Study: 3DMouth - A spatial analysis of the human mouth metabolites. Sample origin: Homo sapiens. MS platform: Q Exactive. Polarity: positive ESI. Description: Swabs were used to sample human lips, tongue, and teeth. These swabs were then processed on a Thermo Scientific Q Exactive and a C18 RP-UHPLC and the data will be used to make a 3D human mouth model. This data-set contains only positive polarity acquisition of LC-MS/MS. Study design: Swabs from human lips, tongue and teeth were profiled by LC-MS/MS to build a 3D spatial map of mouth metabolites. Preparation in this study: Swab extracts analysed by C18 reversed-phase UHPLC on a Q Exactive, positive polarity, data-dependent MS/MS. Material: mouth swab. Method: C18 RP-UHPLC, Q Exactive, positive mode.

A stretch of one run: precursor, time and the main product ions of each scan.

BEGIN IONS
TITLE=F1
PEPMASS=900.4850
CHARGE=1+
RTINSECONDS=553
87.046 63
89.060 104
95.016 46
103.076 999
104.080 56
117.091 41
133.086 70
147.047 87
147.102 241
149.045 51
167.055 144
171.138 50
225.043 48
255.232 44
299.062 182
300.062 52
END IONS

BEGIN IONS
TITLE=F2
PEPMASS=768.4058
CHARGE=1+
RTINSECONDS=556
89.060 49
103.076 999
104.079 47
147.047 89
147.101 227
149.045 43
167.055 125
225.043 52
237.079 70
299.061 137
311.097 46
END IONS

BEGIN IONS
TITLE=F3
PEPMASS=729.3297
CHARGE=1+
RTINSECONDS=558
87.045 16
89.060 51
91.058 21
95.016 30
103.076 340
104.079 21
133.086 30
147.047 32
147.101 74
225.043 16
299.062 14
447.256 36
729.334 999
END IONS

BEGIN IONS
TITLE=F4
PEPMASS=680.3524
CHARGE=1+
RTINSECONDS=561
89.060 51
103.076 999
104.079 46
147.102 294
167.055 90
181.071 43
207.087 62
225.047 47
237.079 100
299.061 87
311.098 64
END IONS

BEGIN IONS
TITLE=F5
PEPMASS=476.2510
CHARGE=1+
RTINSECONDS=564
111.046 123
155.070 778
156.075 54
173.081 202
200.237 562
201.244 142
217.110 147
389.186 56
433.207 999
434.210 245
END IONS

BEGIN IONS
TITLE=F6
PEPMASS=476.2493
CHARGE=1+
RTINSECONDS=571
111.046 102
155.070 918
156.075 64
173.083 208
200.237 718
201.243 121
217.110 141
261.135 43
389.190 128
433.207 999
434.218 223
END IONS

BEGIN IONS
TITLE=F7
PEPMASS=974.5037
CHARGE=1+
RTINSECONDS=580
87.045 42
89.060 106
91.058 60
95.016 46
103.076 999
104.079 48
117.091 43
133.086 49
147.047 98
147.102 250
167.055 76
239.095 186
299.061 100
END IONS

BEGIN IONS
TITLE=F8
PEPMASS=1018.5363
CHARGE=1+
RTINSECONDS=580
87.045 52
89.060 111
91.058 63
95.016 46
103.076 999
104.080 45
133.086 61
147.047 91
147.102 209
167.055 84
225.043 46
239.095 176
299.062 102
END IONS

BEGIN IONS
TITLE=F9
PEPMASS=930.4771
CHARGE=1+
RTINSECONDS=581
87.045 43
89.060 90
91.058 52
95.016 42
103.076 999
104.079 49
133.086 47
147.047 101
147.102 223
167.055 66
191.074 41
239.095 162
299.061 101
END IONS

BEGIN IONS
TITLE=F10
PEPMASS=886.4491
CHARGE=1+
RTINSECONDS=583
89.060 64
91.058 54
95.016 40
103.076 999
104.079 51
147.047 109
147.102 223
167.055 74
191.073 43
225.043 48
237.079 45
239.095 155
299.061 99
END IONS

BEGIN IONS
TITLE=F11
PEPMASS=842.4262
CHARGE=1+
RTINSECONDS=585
89.060 58
91.058 57
95.016 41
103.076 999
104.079 56
147.047 100
147.102 234
167.056 65
191.073 41
225.043 42
237.079 61
239.095 124
299.061 95
END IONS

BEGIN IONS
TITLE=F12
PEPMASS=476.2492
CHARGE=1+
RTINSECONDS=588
98.986 166
111.046 150
155.070 999
156.074 72
173.081 270
200.237 954
201.241 177
217.108 211
389.188 90
433.207 837
434.210 243
END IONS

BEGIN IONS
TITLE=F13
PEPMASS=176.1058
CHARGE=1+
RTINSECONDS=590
82.053 324
83.061 44
93.045 89
94.053 146
95.061 226
97.077 47
108.069 82
109.077 40
110.072 59
120.056 68
122.071 72
134.071 556
135.079 999
136.074 80
136.086 143
137.082 61
137.095 42
149.082 55
153.090 84
161.082 88
176.106 648
END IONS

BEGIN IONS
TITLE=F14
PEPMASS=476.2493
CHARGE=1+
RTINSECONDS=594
85.077 44
111.045 79
155.070 739
156.076 92
173.081 213
200.237 999
201.241 252
217.111 168
389.187 78
433.207 689
434.208 144
END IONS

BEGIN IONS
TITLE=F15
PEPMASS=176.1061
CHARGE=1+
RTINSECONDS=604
82.053 282
83.061 41
93.045 87
94.053 154
95.061 214
108.069 87
110.072 52
120.056 65
122.072 61
134.071 515
135.079 999
136.074 70
136.086 142
137.082 58
149.082 49
153.090 75
161.082 78
176.106 600
END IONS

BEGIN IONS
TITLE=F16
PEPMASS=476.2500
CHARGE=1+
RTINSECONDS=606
111.045 62
155.070 544
173.084 95
200.237 999
201.241 225
217.110 78
389.188 70
433.207 473
434.217 107
END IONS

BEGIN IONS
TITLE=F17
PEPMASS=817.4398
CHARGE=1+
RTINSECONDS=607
87.044 42
89.060 116
91.058 51
95.017 76
103.076 999
104.079 42
133.086 71
147.047 85
147.102 185
225.043 47
299.061 53
309.279 61
END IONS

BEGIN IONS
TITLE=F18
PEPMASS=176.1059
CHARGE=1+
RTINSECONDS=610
82.053 357
83.061 49
93.045 88
94.053 161
95.061 231
108.069 89
110.072 48
120.056 69
122.071 59
134.071 529
135.079 999
136.074 55
136.086 119
137.082 57
149.082 49
153.090 74
161.082 88
176.106 635
END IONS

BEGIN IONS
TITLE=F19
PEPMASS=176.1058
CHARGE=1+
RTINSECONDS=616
82.053 324
83.061 49
93.045 97
94.053 164
95.061 241
97.076 44
107.061 42
108.069 88
109.077 49
110.072 63
120.056 63
122.071 68
134.071 572
135.079 999
136.074 78
136.086 157
137.082 60
149.082 57
153.090 72
161.082 92
176.106 570
END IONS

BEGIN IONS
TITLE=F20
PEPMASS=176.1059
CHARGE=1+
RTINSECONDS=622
82.053 396
83.061 49
93.045 92
94.053 172
95.061 274
108.069 111
109.077 45
110.072 65
120.056 75
122.071 64
134.071 565
135.079 999
136.074 78
136.086 159
137.082 59
148.087 46
149.082 57
153.090 68
161.082 99
176.106 605
END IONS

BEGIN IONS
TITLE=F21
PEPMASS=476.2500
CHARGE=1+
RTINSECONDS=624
111.046 75
155.070 732
156.076 81
173.081 170
200.237 999
201.241 191
217.110 106
389.187 89
433.207 522
434.214 117
END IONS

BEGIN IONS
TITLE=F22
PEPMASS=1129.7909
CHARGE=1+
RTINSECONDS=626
87.045 41
89.060 80
95.017 52
103.076 832
117.092 35
133.088 50
147.101 162
225.046 41
269.252 50
1129.794 999
END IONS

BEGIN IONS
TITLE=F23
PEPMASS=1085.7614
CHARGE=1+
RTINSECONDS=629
89.060 77
91.059 37
95.017 50
103.076 834
104.080 42
133.088 61
147.049 44
147.102 170
225.046 56
255.232 88
269.252 101
299.065 41
1085.768 999
END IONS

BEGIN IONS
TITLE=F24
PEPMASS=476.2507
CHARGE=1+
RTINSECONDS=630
111.046 72
155.070 740
173.083 191
200.237 999
201.241 206
217.111 105
389.188 97
433.207 630
434.210 145
END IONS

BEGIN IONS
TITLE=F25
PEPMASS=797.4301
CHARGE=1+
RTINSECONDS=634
87.045 49
89.060 130
91.058 63
95.016 86
103.076 999
104.080 61
133.086 77
147.047 92
147.102 207
167.055 43
225.043 49
299.063 61
447.348 42
END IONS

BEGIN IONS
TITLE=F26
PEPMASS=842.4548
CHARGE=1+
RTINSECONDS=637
89.060 116
91.058 56
95.016 78
103.076 999
104.079 50
133.088 65
147.049 78
147.104 164
225.046 55
299.066 44
END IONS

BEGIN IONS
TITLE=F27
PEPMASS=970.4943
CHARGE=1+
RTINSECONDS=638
87.045 48
89.060 115
91.059 46
95.017 78
103.076 999
104.080 46
133.086 55
147.047 76
147.102 174
167.057 41
225.043 58
299.067 41
END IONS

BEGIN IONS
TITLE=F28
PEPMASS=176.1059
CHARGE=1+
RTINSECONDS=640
82.053 297
83.061 41
93.045 85
94.053 165
95.061 208
108.069 95
110.072 49
120.056 62
122.071 45
134.071 547
135.079 999
136.074 74
136.086 124
137.082 48
149.082 44
153.090 67
161.082 86
176.106 541
END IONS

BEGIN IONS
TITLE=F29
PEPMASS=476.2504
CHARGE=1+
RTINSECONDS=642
83.050 41
111.045 91
155.070 685
156.075 71
173.081 143
200.237 999
201.244 210
217.107 135
433.206 460
434.210 129
END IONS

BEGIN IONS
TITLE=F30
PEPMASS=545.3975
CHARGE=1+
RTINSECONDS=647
200.237 999
201.241 146
270.315 146
END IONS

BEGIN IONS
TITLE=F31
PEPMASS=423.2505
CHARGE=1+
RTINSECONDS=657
116.972 526
116.985 121
118.969 177
131.002 225
145.018 213
157.018 111
158.997 241
172.998 92
173.013 461
174.990 828
176.988 205
177.008 453
181.054 205
185.013 210
187.029 193
189.006 932
191.004 212
191.024 192
195.071 221
199.030 222
203.022 428
217.039 93
255.885 93
268.916 231
270.911 198
311.876 92
328.825 220
341.205 226
359.208 999
360.217 251
361.212 363
377.220 755
378.225 112
379.220 105
384.815 106
395.237 194
END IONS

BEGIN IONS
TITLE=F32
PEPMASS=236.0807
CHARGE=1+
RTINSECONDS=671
84.961 78
111.046 69
113.965 50
155.070 388
155.977 60
159.069 46
163.028 189
169.933 243
173.081 84
181.041 59
183.912 195
185.930 44
193.098 98
201.923 261
203.938 256
213.893 58
213.923 999
214.086 158
214.927 62
219.933 90
229.078 45
231.937 160
236.081 516
END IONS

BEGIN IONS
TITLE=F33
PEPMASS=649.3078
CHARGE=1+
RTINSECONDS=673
111.045 144
127.077 45
129.056 46
155.070 999
173.083 210
217.107 224
605.287 64
649.316 156
END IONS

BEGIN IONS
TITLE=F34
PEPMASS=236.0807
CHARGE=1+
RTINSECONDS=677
84.961 54
111.046 48
113.964 72
155.070 222
163.030 96
169.933 241
173.083 60
183.912 200
185.928 67
193.097 77
201.926 219
203.938 200
213.893 46
213.923 999
214.086 89
214.923 77
219.933 98
231.933 161
236.080 193
END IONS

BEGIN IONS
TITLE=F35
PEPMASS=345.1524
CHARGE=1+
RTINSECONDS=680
111.046 46
141.173 32
155.072 161
173.083 184
175.885 46
226.897 47
253.883 52
322.867 78
345.153 999
END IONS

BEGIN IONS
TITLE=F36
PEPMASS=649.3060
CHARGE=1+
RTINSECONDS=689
89.069 41
111.045 107
136.896 45
155.070 999
156.075 60
173.083 106
217.111 241
218.891 45
END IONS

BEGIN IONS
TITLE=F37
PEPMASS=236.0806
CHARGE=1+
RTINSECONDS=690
155.070 179
163.028 74
169.933 237
183.912 207
185.928 61
201.923 230
203.938 209
213.923 999
214.089 66
214.927 87
219.933 98
231.933 180
236.080 191
END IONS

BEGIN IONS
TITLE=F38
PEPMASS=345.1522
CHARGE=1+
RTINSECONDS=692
138.989 35
155.072 187
173.083 164
281.182 37
321.865 34
322.868 195
323.870 40
345.153 999
END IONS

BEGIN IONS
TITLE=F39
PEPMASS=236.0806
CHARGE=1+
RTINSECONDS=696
155.070 159
163.028 64
169.933 210
173.081 42
183.912 188
185.928 63
201.923 220
203.938 193
213.923 999
214.089 41
214.927 72
219.933 92
231.933 153
236.080 173
END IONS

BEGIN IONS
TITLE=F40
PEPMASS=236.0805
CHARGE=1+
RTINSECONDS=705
155.070 166
163.028 68
169.933 204
183.912 195
185.930 56
201.923 235
203.938 226
213.923 999
214.089 51
214.926 68
219.933 106
231.933 158
236.080 199
END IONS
